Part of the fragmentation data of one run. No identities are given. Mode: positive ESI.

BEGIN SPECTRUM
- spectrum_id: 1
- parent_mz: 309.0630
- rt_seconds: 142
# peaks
309.064,100; 307.114,8; 275.166,5; 273.124,4; 272.308,4; 267.047,5; 257.084,4; 244.106,4; 237.093,4; 236.056,4;
217.110,4; 199.106,4; 184.076,4; 167.154,4; 151.039,4; 137.100,4; 121.039,5; 106.080,4
END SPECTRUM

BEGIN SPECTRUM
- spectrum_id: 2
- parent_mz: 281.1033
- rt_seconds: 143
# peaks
281.102,89; 265.183,51; 265.144,93; 263.098,69; 259.063,100; 245.095,59; 236.059,57; 219.098,52; 219.022,62; 196.065,52;
195.078,78; 188.088,73; 180.080,47; 172.144,51; 170.087,53; 141.093,52; 139.049,86; 111.048,46
END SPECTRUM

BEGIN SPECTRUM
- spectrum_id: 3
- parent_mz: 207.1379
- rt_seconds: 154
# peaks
207.136,100; 197.093,44; 189.127,48; 171.105,73; 167.104,51; 163.110,72; 157.063,59; 153.093,42; 149.097,84; 149.060,40;
147.113,40; 147.092,45; 139.048,44; 138.100,40; 128.065,77; 119.087,56; 105.032,44; 85.042,43
END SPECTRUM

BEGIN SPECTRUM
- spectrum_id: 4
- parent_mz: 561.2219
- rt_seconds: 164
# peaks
405.143,8; 391.131,3; 389.140,4; 388.138,21; 387.134,100; 376.153,3; 327.184,4; 325.173,3; 271.120,3; 267.117,3;
249.066,21; 231.054,29; 227.135,3; 217.145,3; 213.043,25; 195.034,11; 181.050,4; 177.021,4
END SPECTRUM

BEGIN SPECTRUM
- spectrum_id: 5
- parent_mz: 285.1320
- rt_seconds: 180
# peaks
285.130,100; 283.165,23; 269.139,33; 268.163,38; 267.159,37; 251.126,32; 232.078,20; 231.102,22; 228.175,21; 227.123,24;
202.110,21; 191.108,29; 189.088,28; 181.086,21; 176.071,22; 164.109,23; 154.126,21; 115.073,21
END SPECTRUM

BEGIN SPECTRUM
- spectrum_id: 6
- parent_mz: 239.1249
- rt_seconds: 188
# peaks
239.126,78; 223.136,38; 223.098,48; 221.161,35; 203.108,38; 197.115,58; 184.081,35; 179.108,34; 176.113,39; 175.077,55;
166.080,36; 163.074,100; 145.101,50; 139.050,53; 137.058,34; 129.094,67; 119.086,45; 97.067,43
END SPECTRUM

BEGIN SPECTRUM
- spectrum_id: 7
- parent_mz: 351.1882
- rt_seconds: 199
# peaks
351.187,100; 349.198,21; 334.184,9; 333.181,61; 304.195,15; 277.143,9; 267.090,12; 248.100,10; 247.088,10; 230.069,17;
217.084,9; 207.060,9; 183.104,13; 160.991,10; 122.040,9; 121.062,10; 121.040,47; 107.086,9
END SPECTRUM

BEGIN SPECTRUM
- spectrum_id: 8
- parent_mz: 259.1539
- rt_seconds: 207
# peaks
259.154,100; 243.159,55; 241.142,26; 225.148,30; 223.130,33; 219.079,21; 207.136,52; 203.127,38; 187.130,24; 185.120,45;
181.127,26; 144.113,21; 125.095,28; 123.116,26; 121.101,24; 111.043,34; 101.057,30; 97.101,39
END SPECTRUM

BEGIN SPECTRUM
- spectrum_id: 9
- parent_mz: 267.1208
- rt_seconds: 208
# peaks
267.121,100; 265.137,19; 249.141,45; 248.131,20; 247.131,17; 245.041,16; 233.153,21; 231.136,19; 209.115,19; 189.129,20;
165.132,15; 163.112,16; 161.099,15; 139.075,15; 137.060,24; 135.130,15; 123.087,20; 105.074,16
END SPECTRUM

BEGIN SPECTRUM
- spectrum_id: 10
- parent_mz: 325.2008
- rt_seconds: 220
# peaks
309.207,43; 307.185,99; 306.209,65; 305.171,52; 291.197,100; 289.185,50; 223.064,48; 193.120,76; 189.117,50; 173.100,91;
165.102,42; 153.092,86; 151.078,45; 149.101,46; 141.092,48; 125.094,48; 119.085,47; 107.087,54
END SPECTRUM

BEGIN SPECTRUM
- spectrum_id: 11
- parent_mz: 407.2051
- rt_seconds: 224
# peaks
407.203,100; 405.262,9; 405.228,13; 405.186,18; 391.209,11; 373.188,10; 291.155,9; 289.173,9; 265.080,9; 251.126,16;
243.144,10; 179.038,7; 173.129,8; 139.073,10; 135.086,7; 125.107,8; 118.050,12; 99.084,10
END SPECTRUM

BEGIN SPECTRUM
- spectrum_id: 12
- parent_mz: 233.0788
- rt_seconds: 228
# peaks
233.080,100; 229.077,10; 213.098,5; 211.069,6; 210.105,5; 210.079,6; 209.126,5; 207.176,6; 202.096,5; 201.092,18;
199.123,5; 192.088,7; 191.117,5; 172.096,8; 160.052,5; 155.107,26; 106.082,5; 97.066,6
END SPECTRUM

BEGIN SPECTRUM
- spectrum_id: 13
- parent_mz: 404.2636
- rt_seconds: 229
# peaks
404.264,76; 386.266,14; 385.221,13; 384.216,16; 349.199,13; 313.105,18; 303.121,13; 285.217,14; 256.127,13; 233.109,20;
233.080,39; 207.098,13; 193.117,14; 189.124,13; 155.107,24; 125.098,14; 119.051,13; 118.050,100
END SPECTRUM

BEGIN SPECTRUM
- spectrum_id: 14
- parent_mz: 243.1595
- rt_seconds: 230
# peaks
243.163,64; 227.127,100; 225.151,64; 209.153,49; 209.121,46; 207.142,42; 191.140,42; 179.102,45; 166.133,49; 163.111,57;
155.110,43; 149.095,40; 139.113,47; 133.100,71; 109.064,47; 101.059,57; 97.103,46; 85.065,41
END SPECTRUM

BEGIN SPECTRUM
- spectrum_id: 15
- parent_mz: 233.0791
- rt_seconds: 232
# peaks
233.079,100; 226.092,9; 223.093,8; 222.098,9; 215.149,9; 215.126,12; 212.084,9; 210.095,9; 201.097,9; 197.118,18;
189.170,9; 186.093,8; 184.075,9; 172.099,10; 133.099,11; 128.886,9; 109.101,8; 91.055,11
END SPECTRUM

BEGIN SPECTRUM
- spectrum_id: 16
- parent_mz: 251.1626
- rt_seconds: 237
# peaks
251.161,100; 247.078,9; 238.157,7; 233.950,8; 230.110,9; 222.078,8; 213.116,8; 210.111,7; 204.179,7; 203.101,10;
157.104,7; 149.098,7; 137.100,8; 137.058,10; 127.995,7; 121.099,11; 109.101,7; 107.085,10
END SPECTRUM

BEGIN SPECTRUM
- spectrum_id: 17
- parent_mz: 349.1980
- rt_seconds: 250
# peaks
349.200,100; 333.211,8; 331.195,6; 295.225,6; 293.212,5; 287.083,6; 252.124,6; 213.112,7; 211.134,11; 209.119,6;
187.146,6; 169.124,5; 163.075,6; 155.108,7; 113.093,6; 109.103,6; 101.057,6; 95.085,6
END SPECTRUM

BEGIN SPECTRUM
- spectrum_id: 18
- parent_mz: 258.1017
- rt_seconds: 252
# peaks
258.102,100; 241.144,5; 240.128,5; 239.129,5; 219.032,4; 215.023,5; 212.199,4; 197.081,13; 197.012,16; 179.003,13;
164.081,20; 163.075,14; 161.994,4; 160.991,12; 145.071,4; 117.090,4; 106.036,6; 105.034,9
END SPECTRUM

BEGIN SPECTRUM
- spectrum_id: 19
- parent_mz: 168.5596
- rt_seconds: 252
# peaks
166.056,77; 165.070,15; 160.052,19; 158.073,18; 157.050,84; 151.114,16; 144.966,19; 141.121,19; 135.056,14; 133.016,17;
129.093,14; 125.983,16; 115.004,15; 112.991,43; 111.039,16; 109.027,17; 105.033,100; 94.965,15
END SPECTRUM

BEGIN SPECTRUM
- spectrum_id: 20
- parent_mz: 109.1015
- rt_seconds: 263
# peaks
109.101,100; 99.013,6
END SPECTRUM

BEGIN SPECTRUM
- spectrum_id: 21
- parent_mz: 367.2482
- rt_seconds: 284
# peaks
367.250,63; 365.280,100; 365.224,27; 365.184,13; 349.236,19; 307.271,32; 275.200,59; 262.213,28; 257.190,19; 257.065,12;
245.119,18; 240.231,17; 233.153,12; 225.110,15; 223.113,13; 177.128,16; 126.054,24; 109.104,18
END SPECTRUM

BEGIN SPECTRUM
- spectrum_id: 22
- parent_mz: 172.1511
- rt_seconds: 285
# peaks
172.150,100; 165.094,9; 157.150,9; 156.132,10; 155.108,16; 150.063,9; 142.126,8; 142.020,8; 140.107,8; 128.104,9;
125.093,8; 114.091,8; 113.138,16; 109.100,8; 101.087,9; 93.067,8; 87.046,9; 85.066,10
END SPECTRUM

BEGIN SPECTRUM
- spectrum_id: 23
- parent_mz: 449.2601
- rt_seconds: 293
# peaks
449.261,100; 447.299,15; 447.283,13; 447.269,12; 447.244,13; 433.262,14; 431.257,23; 354.262,8; 335.218,8; 320.657,9;
277.181,9; 273.198,9; 267.117,8; 245.135,10; 223.132,8; 191.108,9; 121.061,9; 121.040,23
END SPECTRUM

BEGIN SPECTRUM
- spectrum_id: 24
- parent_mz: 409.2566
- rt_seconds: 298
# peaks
409.258,100; 407.244,14; 407.195,6; 393.266,7; 393.225,9; 391.248,7; 385.190,8; 375.321,8; 372.224,6; 353.200,8;
338.179,6; 305.152,7; 279.239,7; 201.091,9; 199.094,7; 195.127,8; 145.110,7; 127.113,8
END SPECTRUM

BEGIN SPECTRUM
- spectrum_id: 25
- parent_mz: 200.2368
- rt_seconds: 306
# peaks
200.237,100; 198.119,11; 190.093,11; 189.091,10; 188.072,10; 183.139,11; 181.090,11; 179.086,10; 169.049,9; 165.095,14;
154.057,11; 143.055,11; 137.962,10; 133.054,11; 125.095,9; 109.101,9; 99.080,14; 99.044,10
END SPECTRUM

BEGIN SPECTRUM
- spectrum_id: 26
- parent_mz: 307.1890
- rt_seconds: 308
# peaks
307.187,86; 300.127,39; 291.196,100; 289.180,82; 278.120,43; 263.204,41; 255.121,39; 249.189,66; 227.163,41; 207.035,38;
193.126,71; 159.025,42; 139.114,41; 134.097,38; 131.085,42; 125.092,41; 99.078,38; 96.091,64
END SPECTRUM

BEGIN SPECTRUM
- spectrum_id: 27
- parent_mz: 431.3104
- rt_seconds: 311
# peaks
429.219,6; 415.255,6; 383.144,6; 366.136,8; 365.129,15; 347.124,6; 333.170,6; 298.268,5; 297.132,6; 268.264,5;
257.141,11; 255.250,25; 254.248,100; 239.134,9; 195.106,5; 143.111,5; 127.111,7; 99.042,6
END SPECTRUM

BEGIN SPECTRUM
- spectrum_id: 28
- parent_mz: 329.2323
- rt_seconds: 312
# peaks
329.228,70; 311.221,71; 311.185,72; 295.228,78; 294.216,49; 293.211,83; 291.193,50; 277.218,79; 275.202,73; 265.214,97;
247.203,51; 171.103,78; 161.136,48; 157.086,66; 155.109,69; 145.102,71; 125.096,57; 99.081,100
END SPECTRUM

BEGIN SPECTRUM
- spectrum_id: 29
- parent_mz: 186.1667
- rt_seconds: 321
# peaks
186.166,100; 184.169,10; 176.100,9; 169.089,10; 168.132,9; 166.110,13; 161.128,13; 157.130,14; 149.113,10; 142.122,17;
141.067,11; 140.110,10; 139.111,9; 127.082,13; 123.084,9; 120.089,11; 95.084,10; 91.065,10
END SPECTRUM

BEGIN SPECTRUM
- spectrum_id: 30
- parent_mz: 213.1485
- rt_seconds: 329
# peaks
213.146,100; 195.140,64; 177.134,68; 173.179,43; 167.136,44; 165.168,43; 165.132,55; 159.116,70; 149.127,44; 149.059,48;
141.091,53; 133.098,55; 115.058,59; 105.036,45; 98.069,48; 96.087,50; 93.071,100; 91.062,62
END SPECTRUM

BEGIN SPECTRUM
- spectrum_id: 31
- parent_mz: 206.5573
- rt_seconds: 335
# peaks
204.053,63; 197.012,70; 195.051,75; 189.163,12; 189.104,9; 186.090,10; 179.001,25; 177.105,11; 166.100,13; 161.995,11;
160.991,35; 152.063,10; 147.117,11; 144.096,9; 112.052,10; 106.038,18; 105.033,100; 77.041,10
END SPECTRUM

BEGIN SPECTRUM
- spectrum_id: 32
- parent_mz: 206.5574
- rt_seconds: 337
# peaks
204.057,23; 197.012,35; 196.121,12; 195.109,11; 195.081,11; 195.049,42; 188.086,10; 179.031,13; 179.002,25; 164.117,9;
162.086,10; 161.996,10; 160.988,28; 107.085,11; 106.052,13; 105.034,100; 84.883,12; 77.039,11
END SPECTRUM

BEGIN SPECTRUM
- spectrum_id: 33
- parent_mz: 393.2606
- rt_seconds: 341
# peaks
393.262,100; 391.248,10; 387.082,8; 378.234,12; 377.268,13; 361.212,9; 343.177,10; 263.206,8; 239.149,9; 184.193,9;
179.110,8; 163.150,8; 135.083,8; 133.100,8; 127.113,8; 125.096,9; 121.103,9; 99.046,11
END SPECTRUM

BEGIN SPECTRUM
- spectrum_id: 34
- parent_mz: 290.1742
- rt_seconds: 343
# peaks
290.174,100; 268.161,13; 249.107,13; 235.050,14; 220.097,33; 202.048,12; 191.138,19; 191.100,11; 190.043,12; 189.159,16;
181.130,11; 165.040,12; 133.102,13; 131.087,24; 125.130,11; 109.099,11; 107.051,12; 85.101,12
END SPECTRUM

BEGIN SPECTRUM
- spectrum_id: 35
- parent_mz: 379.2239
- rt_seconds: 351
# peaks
379.222,65; 377.231,15; 361.295,13; 325.177,13; 297.242,44; 261.192,14; 249.123,14; 249.091,26; 241.299,13; 211.206,25;
203.132,13; 193.028,28; 175.016,100; 169.106,15; 165.170,13; 138.114,15; 135.114,14; 89.062,18
END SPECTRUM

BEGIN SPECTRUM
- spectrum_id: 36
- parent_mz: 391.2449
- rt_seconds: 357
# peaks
391.246,100; 367.759,8; 367.188,8; 349.221,8; 273.211,8; 255.261,8; 239.155,11; 230.195,8; 166.925,8; 164.153,8;
155.086,8; 151.094,8; 147.119,7; 143.112,7; 125.099,9; 121.104,8; 109.107,8; 81.071,9
END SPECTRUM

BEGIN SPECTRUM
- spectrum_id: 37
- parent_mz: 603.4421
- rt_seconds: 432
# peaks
603.442,100; 601.422,3; 601.373,4; 600.482,3; 599.884,3; 578.640,3; 572.934,3; 563.324,4; 502.316,3; 484.383,3;
483.364,8; 448.792,3; 397.703,3; 365.134,5; 321.209,3; 261.108,4; 212.121,3; 85.103,3
END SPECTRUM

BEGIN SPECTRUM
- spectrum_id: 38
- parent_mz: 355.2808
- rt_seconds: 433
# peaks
355.282,100; 353.352,8; 353.273,7; 349.314,8; 339.340,30; 338.341,54; 336.299,16; 331.298,17; 304.844,7; 297.296,8;
246.151,7; 225.075,9; 221.225,7; 205.200,8; 166.099,7; 149.134,7; 99.062,11; 97.103,9
END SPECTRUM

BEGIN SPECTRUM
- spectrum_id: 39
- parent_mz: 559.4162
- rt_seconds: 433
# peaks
559.418,100; 557.409,5; 557.350,3; 551.888,2; 539.425,3; 527.539,3; 519.319,2; 479.398,5; 412.335,2; 348.193,2;
267.167,2; 249.145,3; 233.079,2; 191.147,2; 171.102,2; 155.135,3; 143.107,2; 117.088,3
END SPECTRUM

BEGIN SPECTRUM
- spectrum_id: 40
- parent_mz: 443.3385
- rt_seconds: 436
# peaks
443.337,100; 427.396,4; 427.352,5; 425.340,8; 425.241,5; 411.375,4; 405.330,7; 397.305,7; 389.164,5; 379.356,4;
243.073,5; 233.079,7; 204.142,4; 195.063,5; 175.113,4; 159.113,4; 123.118,6; 105.067,4
END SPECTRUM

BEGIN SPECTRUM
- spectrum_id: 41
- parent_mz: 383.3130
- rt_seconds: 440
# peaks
383.314,100; 381.377,8; 365.298,7; 365.240,6; 341.143,5; 338.337,7; 334.256,6; 327.296,5; 293.789,6; 291.269,5;
287.198,5; 276.858,5; 222.882,6; 189.129,5; 183.124,7; 107.082,5; 93.072,5; 89.022,5
END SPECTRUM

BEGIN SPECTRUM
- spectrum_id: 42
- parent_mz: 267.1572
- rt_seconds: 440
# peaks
267.158,100; 249.148,23; 249.111,10; 206.130,11; 197.130,12; 194.135,11; 186.111,10; 183.137,10; 172.095,10; 167.098,9;
166.107,9; 161.062,10; 151.074,9; 137.135,11; 135.119,12; 121.107,10; 111.117,9; 101.061,11
END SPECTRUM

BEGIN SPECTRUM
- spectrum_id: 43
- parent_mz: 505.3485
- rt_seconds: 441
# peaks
505.348,100; 503.370,7; 503.335,6; 502.386,5; 493.828,5; 484.392,5; 467.309,8; 466.287,5; 465.329,6; 428.336,5;
427.342,8; 337.159,8; 315.233,5; 289.118,4; 269.102,5; 206.107,5; 89.065,4; 87.044,5
END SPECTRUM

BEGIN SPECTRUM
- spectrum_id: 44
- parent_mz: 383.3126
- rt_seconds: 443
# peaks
383.313,100; 366.373,9; 350.366,7; 323.286,6; 307.222,7; 263.261,6; 255.213,6; 225.188,6; 222.161,6; 221.134,8;
184.166,7; 177.989,6; 177.126,7; 176.988,6; 153.126,7; 137.088,8; 109.068,7; 86.065,7
END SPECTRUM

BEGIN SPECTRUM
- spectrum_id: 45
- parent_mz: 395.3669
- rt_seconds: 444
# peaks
393.353,74; 393.216,96; 375.301,65; 361.307,88; 339.299,66; 322.312,76; 288.284,64; 279.229,61; 275.266,62; 227.128,100;
205.195,66; 181.088,64; 149.142,62; 149.021,62; 147.119,62; 145.107,79; 133.038,84; 106.070,73
END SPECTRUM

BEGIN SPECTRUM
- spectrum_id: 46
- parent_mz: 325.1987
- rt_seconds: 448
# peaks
325.200,100; 292.227,9; 289.159,9; 286.047,7; 269.135,8; 262.078,7; 242.147,9; 226.198,7; 205.126,8; 179.198,9;
177.112,7; 157.083,8; 154.159,7; 151.022,6; 125.099,8; 121.109,7; 106.052,7; 85.101,11
END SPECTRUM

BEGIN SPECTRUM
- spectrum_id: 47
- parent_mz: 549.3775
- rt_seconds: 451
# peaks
549.376,100; 547.407,20; 547.355,40; 546.463,12; 546.400,11; 546.329,9; 543.396,10; 539.353,9; 365.129,11; 337.102,28;
320.753,10; 313.210,10; 284.230,9; 233.081,12; 209.072,9; 174.135,9; 124.077,9; 105.000,9
END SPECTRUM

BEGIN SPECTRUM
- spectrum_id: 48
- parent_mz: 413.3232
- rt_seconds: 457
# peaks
413.324,100; 411.293,7; 393.327,11; 375.286,6; 367.352,5; 363.153,6; 361.291,5; 301.230,6; 260.244,6; 227.128,5;
214.179,5; 203.138,6; 199.151,6; 158.109,7; 157.103,10; 133.104,5; 107.070,8; 96.091,5
END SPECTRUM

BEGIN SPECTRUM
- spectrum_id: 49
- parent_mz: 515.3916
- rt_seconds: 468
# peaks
515.391,100; 513.413,6; 513.379,8; 495.395,7; 477.330,8; 475.305,6; 433.290,5; 263.154,5; 258.250,10; 257.244,10;
243.150,5; 239.240,9; 233.074,7; 210.117,5; 125.093,5; 91.075,5; 81.071,5; 75.048,6
END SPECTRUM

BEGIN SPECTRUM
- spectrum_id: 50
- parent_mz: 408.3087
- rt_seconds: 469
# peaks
406.360,32; 406.329,68; 406.245,26; 406.201,28; 391.337,36; 376.317,44; 321.295,30; 320.248,29; 266.190,32; 250.175,100;
234.185,26; 221.173,98; 207.210,28; 201.122,25; 164.102,27; 109.099,27; 107.031,31; 89.058,52
END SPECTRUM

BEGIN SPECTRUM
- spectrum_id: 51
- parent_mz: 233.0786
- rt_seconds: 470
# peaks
233.080,100; 231.137,2; 217.076,4; 216.113,2; 209.063,6; 205.118,7; 188.078,2; 177.102,4; 173.095,5; 172.194,1;
172.099,31; 151.039,4; 125.095,4; 87.044,11
END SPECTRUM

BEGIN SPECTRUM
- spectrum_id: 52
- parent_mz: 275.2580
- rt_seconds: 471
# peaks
260.186,43; 258.256,40; 258.208,30; 258.029,43; 257.248,100; 241.176,29; 228.124,50; 217.046,30; 215.152,54; 213.095,41;
199.123,69; 193.170,68; 189.080,51; 171.100,86; 161.072,40; 151.113,33; 117.093,60; 107.068,52
END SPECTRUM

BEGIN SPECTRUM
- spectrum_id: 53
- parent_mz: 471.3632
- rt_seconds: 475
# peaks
471.363,100; 469.364,10; 469.285,10; 463.835,11; 400.301,12; 314.228,12; 293.094,10; 261.106,29; 241.145,12; 232.133,21;
207.144,10; 205.129,12; 191.180,12; 174.146,13; 135.119,11; 131.068,10; 87.095,10; 81.067,10
END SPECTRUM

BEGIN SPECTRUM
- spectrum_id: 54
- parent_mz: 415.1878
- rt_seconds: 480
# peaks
415.187,91; 413.374,100; 413.310,22; 396.372,36; 395.370,75; 339.313,22; 227.179,33; 201.159,37; 199.139,27; 187.153,28;
173.121,22; 172.115,31; 165.171,25; 135.119,23; 119.084,27; 116.054,69; 109.103,32; 105.069,32
END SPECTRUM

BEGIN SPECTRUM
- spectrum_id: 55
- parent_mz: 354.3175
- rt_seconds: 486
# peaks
354.320,100; 332.303,45; 331.303,97; 313.297,32; 311.278,20; 292.808,21; 227.104,20; 213.113,21; 183.105,23; 181.015,22;
147.083,35; 139.093,26; 131.085,31; 121.080,21; 117.106,28; 99.121,21; 99.061,35; 91.056,20
END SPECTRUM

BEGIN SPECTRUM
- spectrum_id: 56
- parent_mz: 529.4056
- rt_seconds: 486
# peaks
529.406,100; 527.387,19; 526.831,14; 526.291,14; 509.395,23; 486.376,16; 467.352,20; 322.233,14; 295.220,14; 267.156,14;
247.163,14; 201.170,14; 200.187,16; 200.154,15; 199.154,13; 191.185,16; 189.055,14; 117.095,14
END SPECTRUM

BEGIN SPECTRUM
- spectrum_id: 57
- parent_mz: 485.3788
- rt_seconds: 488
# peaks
485.381,100; 483.366,36; 482.400,15; 370.292,15; 295.273,20; 291.198,16; 255.096,18; 254.105,16; 236.212,15; 233.120,15;
233.073,18; 227.140,19; 219.066,20; 217.079,16; 181.843,20; 149.098,15; 129.105,16; 99.088,14
END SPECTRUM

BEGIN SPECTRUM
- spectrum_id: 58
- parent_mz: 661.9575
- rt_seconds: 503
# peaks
661.955,100; 660.449,35; 659.978,32; 659.966,24; 659.484,41; 659.431,27; 658.925,34; 658.495,23; 658.409,26; 461.311,19;
430.331,18; 412.294,19; 304.226,25; 265.174,36; 261.711,20; 199.136,18; 188.102,20; 178.116,25
END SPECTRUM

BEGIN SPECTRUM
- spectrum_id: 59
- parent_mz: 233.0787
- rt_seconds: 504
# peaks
233.078,100; 218.943,6; 216.122,5; 207.121,4; 206.110,3; 192.088,5; 174.102,8; 174.077,5; 173.104,5; 172.094,15;
154.025,5; 143.967,5; 124.091,4; 110.076,3; 99.040,2; 88.049,6; 87.042,5
END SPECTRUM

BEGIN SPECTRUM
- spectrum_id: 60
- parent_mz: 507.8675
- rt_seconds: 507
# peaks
507.869,100; 500.348,77; 499.848,96; 499.357,100; 449.500,54; 421.238,57; 373.225,57; 337.117,55; 320.680,49; 299.173,50;
291.157,48; 281.137,51; 276.152,48; 267.158,80; 261.111,92; 254.139,49; 253.282,52; 133.088,63
END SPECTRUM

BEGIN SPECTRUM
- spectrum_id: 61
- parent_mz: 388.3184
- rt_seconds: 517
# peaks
388.320,70; 386.302,20; 386.081,15; 371.218,22; 367.329,14; 351.044,12; 333.156,15; 312.704,17; 302.076,14; 255.251,12;
241.192,13; 167.036,12; 165.081,12; 151.132,12; 149.024,100; 144.108,14; 113.129,16; 80.947,19
END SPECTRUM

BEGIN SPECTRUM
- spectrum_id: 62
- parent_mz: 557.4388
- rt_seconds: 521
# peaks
557.438,100; 555.410,7; 554.684,5; 550.702,5; 546.381,5; 413.349,5; 389.256,6; 338.098,6; 325.199,13; 284.150,5;
279.195,5; 267.159,5; 233.112,5; 233.073,6; 183.213,6; 177.115,5; 159.113,6; 144.082,6
END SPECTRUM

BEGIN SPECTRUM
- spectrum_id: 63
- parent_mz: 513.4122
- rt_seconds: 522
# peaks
513.411,100; 511.462,5; 511.307,6; 510.981,5; 506.330,5; 409.269,4; 401.252,4; 282.076,4; 269.132,4; 268.158,4;
267.154,5; 197.044,4; 176.090,4; 157.103,4; 142.934,7; 125.122,4; 125.048,4; 90.065,4
END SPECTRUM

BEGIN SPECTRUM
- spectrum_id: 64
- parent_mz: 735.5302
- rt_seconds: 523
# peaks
733.530,31; 733.491,22; 733.474,30; 733.015,23; 732.533,18; 425.261,17; 320.743,17; 320.241,19; 264.207,19; 262.193,34;
234.182,23; 233.179,100; 157.121,36; 137.110,19; 135.107,26; 123.075,17; 117.089,47; 108.085,41
END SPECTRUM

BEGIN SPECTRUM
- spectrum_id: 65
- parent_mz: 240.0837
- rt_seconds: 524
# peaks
240.085,63; 221.119,22; 201.142,23; 200.123,22; 193.125,16; 187.163,22; 185.207,21; 184.207,17; 172.098,100; 164.082,27;
163.072,58; 158.080,29; 153.123,24; 137.135,27; 105.035,27; 95.097,20; 90.978,15; 87.043,27
END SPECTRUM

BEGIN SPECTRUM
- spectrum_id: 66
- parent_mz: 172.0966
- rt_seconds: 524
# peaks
172.099,100; 165.045,34; 155.103,24; 109.097,19; 87.049,24; 74.971,19
END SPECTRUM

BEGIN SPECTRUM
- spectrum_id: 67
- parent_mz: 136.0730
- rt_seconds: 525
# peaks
136.075,100; 109.076,25
END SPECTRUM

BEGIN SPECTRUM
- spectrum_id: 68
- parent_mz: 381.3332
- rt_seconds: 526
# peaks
381.334,100; 379.174,14; 340.361,8; 338.339,13; 338.124,7; 337.368,7; 321.206,7; 311.271,8; 303.297,7; 280.709,7;
267.152,7; 233.085,7; 223.214,12; 190.117,9; 127.086,8; 125.035,7; 123.119,9; 109.102,8
END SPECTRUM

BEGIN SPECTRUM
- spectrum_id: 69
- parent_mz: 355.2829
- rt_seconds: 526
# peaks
355.281,100; 353.402,10; 353.347,7; 353.257,10; 353.227,7; 333.239,7; 321.306,8; 311.306,9; 310.331,8; 295.171,11;
287.151,7; 271.148,8; 233.227,9; 205.158,7; 178.932,10; 135.119,9; 125.079,9; 97.044,7
END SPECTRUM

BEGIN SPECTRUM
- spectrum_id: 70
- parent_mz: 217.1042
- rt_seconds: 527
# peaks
217.101,100; 202.045,14; 175.131,10; 175.104,17; 162.088,14; 158.081,13; 148.982,11; 144.099,13; 92.114,11
END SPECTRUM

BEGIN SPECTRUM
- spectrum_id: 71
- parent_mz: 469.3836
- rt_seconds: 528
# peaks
469.385,100; 467.360,12; 450.413,7; 402.751,6; 359.125,6; 335.278,6; 301.144,6; 265.002,6; 261.108,11; 255.246,6;
254.097,7; 250.997,7; 225.107,7; 189.126,7; 143.077,7; 130.103,8; 126.104,9; 115.041,7
END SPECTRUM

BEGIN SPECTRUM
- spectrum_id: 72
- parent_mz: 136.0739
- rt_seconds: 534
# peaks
136.075,100; 117.955,32; 110.069,34
END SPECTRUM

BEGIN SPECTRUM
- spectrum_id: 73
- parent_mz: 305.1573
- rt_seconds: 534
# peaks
305.157,100; 303.169,10; 303.140,9; 285.814,11; 276.154,8; 269.174,10; 266.143,10; 249.142,16; 247.172,12; 199.151,14;
191.887,8; 184.140,14; 172.095,16; 167.039,8; 135.008,8; 105.041,17; 99.074,12; 95.084,15
END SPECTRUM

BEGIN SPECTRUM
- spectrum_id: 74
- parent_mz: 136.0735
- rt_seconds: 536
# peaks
136.077,100; 118.115,10; 118.039,36; 112.039,13; 109.075,26; 95.066,27
END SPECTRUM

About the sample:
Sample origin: Homo sapiens
MS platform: maXis (Bruker Daltonics maXis series)
Study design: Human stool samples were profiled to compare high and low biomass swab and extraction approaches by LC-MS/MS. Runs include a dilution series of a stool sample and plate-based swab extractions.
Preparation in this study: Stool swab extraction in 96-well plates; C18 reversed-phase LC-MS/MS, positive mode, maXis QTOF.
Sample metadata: material: human stool
Project: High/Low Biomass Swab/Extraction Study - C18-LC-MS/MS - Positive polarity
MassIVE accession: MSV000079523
